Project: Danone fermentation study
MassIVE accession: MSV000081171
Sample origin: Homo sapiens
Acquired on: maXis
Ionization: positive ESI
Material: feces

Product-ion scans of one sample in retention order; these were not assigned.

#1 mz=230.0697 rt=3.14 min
77.0367:3
93.0679:3
95.0817:3
99.0414:5
105.0332:55
106.0344:9
106.0514:4
125.0977:3
143.0536:3
149.0564:45
150.0642:9
161.0310:3
163.0272:5
164.0275:3
164.1100:3
170.0441:4
177.0509:3
177.8166:5
179.0006:14
181.0394:6
194.1254:4
197.0080:20
201.1945:4
204.0541:4
207.0540:13
207.0788:14
207.1472:6
209.8621:4
211.0518:3
212.0998:17
215.0223:21
216.0257:3
217.0614:4
219.0913:7
220.1011:5
230.0692:100

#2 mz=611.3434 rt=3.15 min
124.0747:2
126.0906:1
142.0855:1
166.0853:5
167.0907:1
178.0858:1
180.1008:3
211.1234:1
212.1277:2
213.1362:1
225.1350:1
271.1443:1
272.1519:1
285.1579:4
286.1641:1
302.1542:1
303.1656:1
327.1702:1
343.1659:2
344.1697:4
345.1812:33
346.1813:6
347.1869:1
468.2513:1
470.2660:21
471.2259:1
471.2679:5
472.2647:1
486.2600:17
487.2622:4
488.2672:1
593.3292:1
594.3397:1
609.2435:1
609.3275:6
611.3439:100

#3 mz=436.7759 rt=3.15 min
80.0545:8
87.0418:5
89.0583:100
90.0613:4
102.0669:9
107.0702:4
124.0785:12
131.0685:5
133.0850:87
144.0787:16
155.0991:13
164.1079:4
166.0882:18
175.0944:8
177.1117:49
178.1165:5
188.1036:21
199.1245:7
208.1332:4
210.1147:10
217.1025:3
221.1399:22
232.1288:9
243.1500:22
254.1419:5
265.1627:4
283.0260:4
283.1726:3
309.1898:4
384.2421:3
419.2214:4
428.2632:8
434.2047:4
434.2845:4
435.2355:6
436.7717:6

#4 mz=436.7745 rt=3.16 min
87.0406:6
89.0576:68
102.0665:12
123.0780:5
124.0786:6
126.0919:7
133.0849:100
144.0734:13
155.0987:26
166.0875:18
175.0955:7
177.1111:52
179.0642:6
181.0473:8
188.1036:17
199.1244:14
210.1169:29
221.1407:21
232.1267:7
243.1484:7
252.1526:5
255.1773:5
265.1696:5
283.0175:5
292.1107:6
353.2179:9
406.7805:7
414.7514:6
419.3066:6
421.2440:5
428.2641:18
434.1739:5
434.2529:5
434.2748:6
435.1901:15
435.2171:14

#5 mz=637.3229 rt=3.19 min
164.0715:1
180.1002:1
198.1169:1
211.1219:2
212.1284:1
225.1370:1
269.1272:3
270.1341:2
271.1427:5
272.1457:1
283.1424:1
284.1503:2
285.1588:5
286.1610:1
299.1744:1
329.1491:2
343.1645:39
344.1718:64
345.1762:13
346.1805:2
468.2474:1
469.2576:10
470.2604:3
512.2379:7
513.2415:2
637.3231:100

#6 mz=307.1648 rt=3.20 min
94.0638:3
95.0834:3
97.0627:4
108.0446:5
122.0578:22
124.0765:3
136.0742:7
138.0900:16
140.1053:14
150.0547:37
151.0593:3
152.0643:3
160.0738:7
164.0708:7
174.0922:2
174.1319:4
180.1004:7
187.0990:3
202.0843:4
202.1222:4
215.0904:3
215.1330:2
216.1068:2
216.1361:5
230.1168:11
244.0994:2
244.1383:11
272.1255:12
274.1461:2
289.0855:2
289.1548:100
290.1396:25
291.1440:5
305.1392:3
305.1923:3
307.1649:66

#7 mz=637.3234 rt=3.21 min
197.1074:1
211.1219:1
269.1281:2
270.1359:2
271.1437:5
272.1453:1
283.1433:1
284.1510:2
285.1598:5
299.1747:1
329.1508:2
343.1650:32
344.1726:64
345.1751:12
346.1783:2
468.2519:1
469.2568:8
470.2605:3
512.2382:7
513.2441:1
637.3231:100

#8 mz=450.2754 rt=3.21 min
80.0554:17
87.0434:13
88.0545:7
89.0581:100
102.0675:9
107.0708:9
111.0711:9
113.0618:8
116.0597:6
124.0809:41
133.0833:73
134.0873:11
144.0812:6
146.0932:9
153.0435:11
155.1002:19
156.1020:6
168.1059:13
175.0935:11
177.1080:41
180.1016:8
182.0754:6
188.1022:9
199.1236:17
215.1363:6
221.1392:42
254.1393:5
267.1526:8
271.2154:6
291.1724:6
299.1619:10
339.1992:7
432.2188:10
439.2733:6
447.7459:10
450.2777:14

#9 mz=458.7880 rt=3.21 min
87.0423:14
89.0582:100
119.0920:8
124.0820:7
133.0851:87
134.0863:14
144.0766:23
145.1047:9
149.0570:10
150.0580:13
155.0965:26
156.1007:7
161.0230:7
166.0898:21
177.1120:57
183.0996:8
185.1094:9
188.1022:24
195.1179:9
199.1286:14
219.1199:11
221.1394:35
230.1564:11
232.1294:7
247.0558:7
279.1025:7
287.1332:12
309.0694:7
318.9186:10
332.1392:11
342.2025:10
387.2220:7
417.2617:8
442.2256:9
449.2759:7
457.1507:13

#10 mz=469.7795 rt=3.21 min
89.0566:100
126.0940:30
133.0826:73
144.0762:52
166.0911:44
175.0960:26
177.0817:23
177.1144:64
188.0954:29
199.1295:19
207.0597:19
210.1172:44
218.0560:20
221.1377:19
232.1300:42
233.0730:23
276.1555:39
285.1584:20
315.0681:23
327.1783:19
342.7002:20
344.1661:68
389.1710:20
415.2238:19
450.2797:19
450.7890:34
452.2635:23
458.7927:30
459.2961:26
460.4659:20
461.2641:92
467.2239:42
467.2621:53
468.2382:64
469.7737:31

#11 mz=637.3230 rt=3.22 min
126.0914:1
164.0686:1
180.1000:1
198.1122:1
211.1250:1
225.1409:1
256.1211:1
269.1323:2
270.1339:1
271.1437:4
272.1474:1
284.1506:1
285.1605:5
321.1300:1
323.1451:1
323.1826:1
329.1519:1
337.1054:2
343.1646:27
344.0915:1
344.1720:63
345.1758:13
346.1765:1
365.1403:1
468.2474:1
469.2574:8
470.2604:2
471.2697:1
510.2290:1
512.2393:6
513.2419:3
633.8456:1
634.3102:1
634.3602:1
635.3193:3
637.3229:100

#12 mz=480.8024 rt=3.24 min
89.0576:96
102.0666:7
109.8880:7
124.0801:10
126.0931:10
133.0845:100
134.0952:7
135.0987:9
142.0866:7
144.0778:24
155.0987:8
166.0892:32
177.1110:34
188.1051:39
199.1263:20
210.0157:8
210.1124:8
221.1389:31
239.1546:7
243.1377:7
244.1601:8
254.1388:12
276.1525:7
283.1419:7
288.0821:8
327.2100:8
357.1785:11
358.1852:7
384.1538:8
447.2365:7
450.7850:9
472.2922:10
479.2042:9

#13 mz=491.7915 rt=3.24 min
89.0582:100
107.0704:10
125.0922:13
126.0904:16
131.0686:10
133.0841:55
144.0732:24
163.0307:20
166.0869:14
177.1114:49
180.1024:29
181.1199:13
184.0751:9
188.1024:51
210.1117:19
221.1405:17
232.1287:27
243.1529:14
254.1408:15
265.1638:11
276.1535:16
283.1746:9
311.0838:12
328.1240:18
423.1250:9
472.2594:10
472.2893:11
480.1918:12
483.2792:73
483.7718:39
484.2887:13
484.7810:11
489.2214:12
489.2579:14
490.2198:9

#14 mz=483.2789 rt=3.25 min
80.0557:12
89.0583:89
90.0603:15
102.0659:17
123.0428:15
133.0843:100
137.0586:12
144.0749:17
157.0818:20
166.0891:58
168.1037:13
177.1102:39
180.1007:24
182.0775:16
188.1027:38
199.1250:16
221.1354:19
223.0650:14
243.1483:18
265.1681:15
282.1417:12
283.1429:12
301.1245:12
305.1936:13
325.1424:13
349.1353:16
357.1759:21
358.1824:12
359.2010:17
437.2411:13
450.2903:12
463.0732:13
465.2482:14
466.2315:11
481.1986:28
481.2713:29

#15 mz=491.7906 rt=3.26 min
89.0586:100
124.0765:53
133.0625:27
133.0842:95
134.0870:23
159.0704:18
161.0644:21
166.0905:54
177.1124:67
180.0971:27
181.1172:18
184.0676:18
188.1030:46
206.0793:18
210.1133:36
219.1245:24
221.1424:42
232.1300:72
234.0809:23
254.1409:39
287.1831:18
333.1567:18
350.1657:18
365.1239:24
370.2191:20
407.2224:19
472.2917:18
481.3145:21
481.8130:23
483.2763:94
483.7665:22
484.3006:26
489.2896:43
490.2474:18
490.2682:22
491.7895:98

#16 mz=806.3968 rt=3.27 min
87.0423:7
112.0434:6
121.0873:6
168.0614:25
168.1021:12
180.1010:100
181.0468:6
181.1041:10
225.0900:8
257.0198:7
267.1346:6
287.2397:7
293.1811:7
302.1342:8
335.1710:10
337.1126:7
346.0947:6
347.1189:10
347.1624:62
348.1628:12
349.1350:7
373.0856:10
419.1797:7
423.7126:6
460.2444:44
461.2485:31
466.6598:6
475.2458:10
494.5495:6
506.1671:6
541.4827:7
549.1312:6
577.1609:8
583.6678:6
715.7391:6
806.3929:42

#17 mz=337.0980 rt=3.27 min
109.1055:8
121.0591:6
138.0927:7
143.0840:7
147.0810:11
154.9338:6
169.0881:6
181.0438:6
185.0623:6
192.1015:6
202.0999:6
204.0066:7
205.0906:10
212.1482:6
215.0211:9
221.1128:6
230.0380:6
235.1511:7
251.0586:6
254.8376:6
257.1283:36
265.0128:7
285.1243:11
300.1562:9
303.1342:25
304.1394:6
305.1430:9
312.0851:7
318.1299:6
319.0645:6
319.1642:8
319.2856:6
321.1621:6
324.0963:7
335.1183:6
335.1842:100

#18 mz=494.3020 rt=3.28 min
87.0424:18
89.0570:100
102.0700:16
108.0738:11
124.0814:10
128.1135:8
131.0673:20
133.0858:100
134.0893:22
155.0970:13
164.1069:9
166.0857:10
177.1118:58
178.1125:8
180.1003:11
181.0390:9
199.1249:67
219.1184:13
221.1210:9
221.1434:12
243.1535:15
265.1664:14
309.0943:9
327.1957:8
337.1078:9
352.1475:8
367.1549:8
379.0482:8
382.1121:8
474.3530:29
475.2620:10
475.3528:9
476.2520:10
477.2223:9
491.2607:8
492.2601:9

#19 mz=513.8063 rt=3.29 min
86.8690:16
89.0571:100
124.0815:26
133.0840:38
139.0858:17
165.1004:15
166.0849:24
177.1169:17
181.0825:14
188.1018:37
192.1000:14
209.1231:14
210.1178:23
226.0785:17
232.1256:33
233.0660:15
241.1374:17
254.1414:41
265.1650:22
276.1588:24
279.1320:18
283.1104:14
287.0786:15
305.1830:23
321.1747:14
323.1184:14
355.1322:15
396.3310:16
494.3025:78
495.2942:21
503.2192:15
505.2881:51
506.3097:28
511.2876:19
511.3355:17
513.8056:33

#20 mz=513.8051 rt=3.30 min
89.0566:85
108.0759:41
126.0932:32
133.0844:90
136.9332:29
139.0787:32
142.1003:35
145.1014:38
147.0664:34
151.1147:38
168.1034:36
177.1107:94
180.1025:100
209.1134:33
210.1192:50
211.1681:50
213.0092:32
216.1432:43
254.1532:62
275.2249:38
287.0250:30
287.0973:35
306.1798:39
320.1584:56
320.1926:30
321.1376:30
321.1824:45
343.1880:32
388.2219:72
396.3166:44
406.6584:29
448.4966:29
505.2844:68
511.2388:53
511.2737:47
511.3241:48

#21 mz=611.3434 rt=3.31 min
180.1003:5
194.0816:6
197.1027:3
198.1135:4
245.1263:4
257.1243:3
269.1272:4
271.1421:6
284.1419:3
285.1598:14
286.1602:4
289.1570:3
293.1839:3
299.1723:3
301.1585:10
302.1565:3
329.1458:3
331.1684:3
343.1617:20
344.1711:44
345.1741:12
346.1847:4
387.1439:3
408.2191:3
417.1578:3
466.2288:3
468.2483:94
469.2525:24
470.2564:6
486.2590:5
591.3173:4
593.3331:47
594.3369:17
609.3195:3
609.3510:3
611.3445:100

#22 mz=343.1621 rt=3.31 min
95.0832:1
105.0318:16
106.0398:2
123.0790:2
123.1139:2
127.0784:1
130.1210:2
135.0663:2
150.0894:1
159.1140:1
163.0741:37
164.0769:5
165.0874:1
170.0813:2
183.0988:2
186.1358:2
187.0616:1
198.2233:1
202.0803:2
207.0823:1
227.1184:1
262.1103:2
269.1355:2
286.0883:1
291.1551:2
296.0570:1
305.2099:2
306.1728:2
307.2006:1
313.1611:2
315.1699:3
323.1928:2
326.1591:2
327.1732:3
341.1953:1
343.1625:100

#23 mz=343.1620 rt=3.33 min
91.0527:2
99.0414:2
105.0316:33
106.0358:2
109.0658:2
109.0973:4
129.0681:2
136.0440:2
148.0486:2
151.0946:2
153.0614:2
154.1045:2
160.0762:2
160.0978:2
163.0739:74
163.2051:2
164.0781:12
165.0898:2
167.0740:2
170.0802:2
181.0420:3
182.1047:2
189.1273:3
200.1517:2
202.0825:5
217.8866:2
244.1519:2
258.9732:2
283.2742:2
284.1356:2
297.1660:3
301.2119:2
327.1638:2
333.0847:2
341.1789:3
343.1631:100

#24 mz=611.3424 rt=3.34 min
167.0744:2
180.1016:2
194.0747:1
198.1192:1
211.1262:2
225.1377:1
231.1194:1
232.1152:1
267.1536:1
269.1292:3
271.1400:2
273.1700:1
283.1455:2
285.1613:6
301.1541:7
302.1559:3
321.1805:1
329.1523:4
337.1019:4
343.1650:17
344.1729:29
345.1772:6
346.1748:1
408.2250:2
417.1418:1
467.2416:2
468.2487:51
469.2518:17
470.2551:4
486.2674:2
591.3188:3
593.3340:42
594.3372:16
595.3345:5
609.3264:7
611.3432:100

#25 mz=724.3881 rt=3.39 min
133.0891:12
166.0858:7
180.1002:16
261.1042:5
285.1191:5
303.1242:7
307.1308:10
309.1449:6
323.1997:5
337.1020:5
345.1812:9
346.1710:5
365.1224:5
393.1362:7
407.2022:6
413.2345:7
414.2012:6
420.1987:7
425.1333:5
432.2178:5
436.0970:6
466.1306:6
474.2202:36
475.2222:17
476.2169:5
557.5768:6
567.7033:5
599.3084:49
600.3082:14
653.3208:5
692.2935:6
719.1436:5
721.4365:9
722.3201:6
722.3987:9
724.3920:100

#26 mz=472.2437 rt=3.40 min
120.0790:2
121.0829:1
124.0738:5
134.0947:1
138.0906:3
141.0911:1
162.0906:1
168.0663:6
180.1011:100
181.1026:14
290.1682:1
296.1696:1
303.1693:32
304.1743:6
329.1458:1
347.1616:33
348.1594:7
349.1568:2
428.7544:1
469.2966:1
470.2772:3
472.2432:43

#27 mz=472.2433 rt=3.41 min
108.0384:1
120.0765:1
121.0867:1
122.0597:1
124.0757:4
130.0482:1
134.0954:1
138.0898:3
162.0915:2
168.0647:7
179.1009:1
180.0574:2
180.1013:100
181.1045:12
195.0974:1
217.0493:1
291.1674:2
301.1606:2
303.1682:42
304.1719:11
305.1824:2
329.1498:1
345.1445:8
346.1338:1
347.1601:45
348.1051:2
348.1628:9
349.1643:3
384.1851:1
407.2681:1
451.1724:2
453.2500:1
469.2355:2
470.1059:1
470.2176:3
472.2439:91

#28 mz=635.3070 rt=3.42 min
126.0935:4
178.0838:3
197.1073:2
265.0937:3
271.1505:3
283.1100:4
284.1137:4
284.1592:3
285.1616:2
292.0718:3
318.1253:3
318.1699:3
321.1671:4
323.1752:3
337.1024:5
343.1287:39
344.1242:8
344.1736:4
345.1487:4
359.1231:3
359.9213:2
365.1300:3
371.1655:2
378.1778:4
390.1900:3
417.1621:2
436.1854:4
450.2031:7
492.2018:4
510.2249:73
511.2271:21
512.2266:4
536.7008:3
632.2446:3
633.2913:3
635.3101:100

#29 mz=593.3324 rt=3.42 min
89.0587:3
152.0690:4
166.0857:14
178.0837:2
180.1010:4
199.1205:2
211.1193:4
212.1293:2
213.1399:5
221.1391:3
225.1342:3
226.1425:2
227.1564:2
271.1366:4
272.1509:4
279.1602:2
285.1593:12
299.1744:2
327.1667:3
337.0991:3
343.1653:15
344.1732:16
345.1797:56
346.1845:14
366.1343:2
468.2484:55
469.1974:2
469.2550:14
470.2622:25
471.2627:5
472.2715:3
515.1382:2
591.0733:2
591.2308:2
591.3191:13
593.3339:100

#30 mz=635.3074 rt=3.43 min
125.0935:4
126.0927:5
131.0487:5
180.0980:5
181.1020:4
229.1528:3
230.0746:3
269.0844:3
283.1066:6
283.1610:3
295.1161:4
296.0562:3
305.1518:3
323.1491:4
337.1123:6
337.2004:3
338.0211:3
338.2004:3
343.1265:31
344.1362:6
344.1745:5
345.1588:4
347.1523:3
357.1467:3
365.1391:3
390.1472:3
435.3259:3
446.2780:3
451.2097:5
492.2156:4
510.2209:72
511.2209:10
512.2302:10
633.2716:5
633.4130:4
635.3071:100

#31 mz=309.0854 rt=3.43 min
91.0553:4
105.0726:4
111.0783:6
122.0599:8
166.0933:4
167.0828:6
173.9269:4
175.0467:5
179.0665:5
180.0769:11
193.0726:5
193.1526:6
205.0757:23
205.1300:4
206.0832:41
207.0863:12
214.1820:5
217.0762:11
223.0599:4
227.1074:4
234.0858:9
235.0855:15
236.0670:5
255.9698:4
263.0803:84
264.0824:26
272.1605:4
277.1411:4
281.0932:15
282.0898:5
287.0674:4
289.1831:5
291.0765:5
294.1769:4
307.1849:5
309.0875:100

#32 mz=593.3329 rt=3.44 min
126.0894:1
164.0710:2
166.0863:3
178.0857:1
180.1007:2
211.1230:4
212.1290:3
224.1282:1
225.1367:4
226.1456:2
232.1273:1
239.1532:1
269.1258:2
270.1359:3
271.1439:4
272.1501:1
283.1431:2
285.1581:12
286.1635:3
301.1559:1
303.1713:1
307.1671:1
308.1671:1
325.1557:1
337.1123:1
343.1641:46
344.1720:60
345.1783:28
346.1819:6
347.1800:1
468.2497:12
469.2555:11
470.2637:12
471.2643:3
591.3154:10
593.3326:100

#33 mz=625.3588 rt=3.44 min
178.0889:3
180.1009:9
210.1145:5
211.1211:4
212.1252:2
225.1384:5
231.1146:2
245.1275:2
269.1312:2
270.1351:4
271.1407:3
283.1455:3
284.1492:3
285.1586:10
289.1519:5
301.1543:13
329.1506:9
337.1062:3
343.1648:28
344.1735:57
345.1765:11
408.2272:5
450.2452:5
466.2324:4
467.2430:3
468.1752:4
468.2507:100
469.2529:28
470.2604:5
471.2581:3
591.3163:3
593.3319:79
594.3339:31
595.3320:6
623.3442:3
625.3590:81

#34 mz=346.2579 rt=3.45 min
95.0832:8
99.0787:4
106.0337:5
106.0503:4
130.0695:4
139.1080:6
147.0842:5
151.0357:4
153.0643:4
155.1096:4
160.1348:14
161.1174:4
163.0724:6
164.0776:8
173.1170:10
178.0815:4
180.0698:4
180.1004:4
189.1171:4
193.1247:7
213.1067:4
214.1526:7
226.0722:4
232.1541:4
235.1866:4
241.1157:7
242.1225:4
263.1724:5
273.1463:4
294.1181:4
310.2361:5
311.2237:6
325.1527:4
326.1590:4
333.1378:6
346.2585:100

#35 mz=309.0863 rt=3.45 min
97.0623:9
107.0490:24
108.0095:9
122.0473:9
125.0978:13
131.0495:10
135.1134:11
161.0591:8
167.1004:8
178.0583:12
180.0915:8
182.1032:9
184.1219:8
192.0661:10
200.0550:9
206.0802:22
213.1301:9
216.0628:7
217.1299:10
224.1101:9
233.0733:8
235.0978:8
247.1292:17
263.0820:100
264.0772:14
281.0986:24
283.0325:8
285.0651:8
289.2046:8
290.2056:9
291.0692:9
291.1926:11
293.2136:9
307.1466:8
307.1820:13
309.0897:90

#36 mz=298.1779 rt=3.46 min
83.0844:46
84.0874:3
96.0815:2
124.0754:4
125.0818:3
126.0898:100
127.0927:11
135.0967:3
148.0762:2
152.0699:3
166.0844:16
167.0909:2
178.0860:4
180.1020:6
195.0910:2
197.1062:2
198.1142:6
199.1174:3
209.1092:2
210.1154:2
211.1235:16
212.1272:6
213.1371:8
224.1358:2
225.1377:9
226.1443:5
257.1279:3
267.1579:2
268.1654:8
269.1280:2
270.1352:3
271.1440:4
272.1565:3
285.1611:12
286.1608:7
298.1780:58

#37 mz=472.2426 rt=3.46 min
120.0795:3
124.0748:6
126.0897:3
138.0897:2
141.0756:2
162.0944:2
168.0629:5
169.0700:2
173.0748:2
175.1661:2
180.1011:100
181.1042:12
202.8228:2
289.1592:2
303.1688:26
304.1746:6
309.1639:2
311.2421:2
326.1564:7
326.6606:5
327.1614:3
329.1517:2
335.1546:2
344.1760:2
345.1426:7
346.1398:2
347.1598:41
348.1713:7
350.1644:2
383.1248:3
401.1367:4
403.1535:2
469.2991:3
470.2233:5
470.2679:3
472.2444:41

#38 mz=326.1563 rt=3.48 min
83.0849:19
84.0874:7
96.1119:6
99.0730:6
125.0916:5
126.0912:35
129.0461:5
131.0486:5
165.0518:5
167.1050:5
168.0653:6
195.0911:5
226.1384:5
236.0580:8
242.0691:8
244.0098:6
249.1473:7
254.0633:7
263.0811:7
268.0859:5
273.1050:4
291.1929:8
295.1291:10
301.1082:5
309.2505:4
326.1555:100

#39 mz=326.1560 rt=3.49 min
83.0832:36
88.0770:11
99.0792:15
109.0623:24
122.0692:8
124.0699:10
126.0911:22
127.0931:16
133.0901:21
135.0807:11
135.0958:7
153.1221:10
181.0643:11
189.0442:8
208.1260:10
213.1109:8
216.0692:9
224.0155:9
224.1045:10
233.0786:8
242.0706:12
255.0303:9
259.0704:9
265.1436:9
271.1610:10
291.1935:8
292.3252:11
293.1422:10
295.1416:24
295.1852:9
301.1311:9
307.2018:13
317.6652:12
318.3745:8
324.1064:9
326.1589:100

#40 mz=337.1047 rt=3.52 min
81.0675:1
107.0819:1
126.0903:3
127.0977:1
143.0917:1
192.0637:1
196.1024:1
197.0045:1
204.0663:1
211.1208:1
224.0563:1
231.0717:1
232.1026:1
236.0577:1
241.0724:1
242.0732:1
243.0264:1
246.1968:1
255.1138:1
264.1195:1
283.1129:1
283.1574:1
301.1106:1
301.2042:1
315.1367:1
316.1786:1
317.1490:1
319.2283:1
320.1490:1
321.1398:1
325.6525:1
326.1585:12
326.6561:3
328.1567:1
335.1846:3
337.1048:100
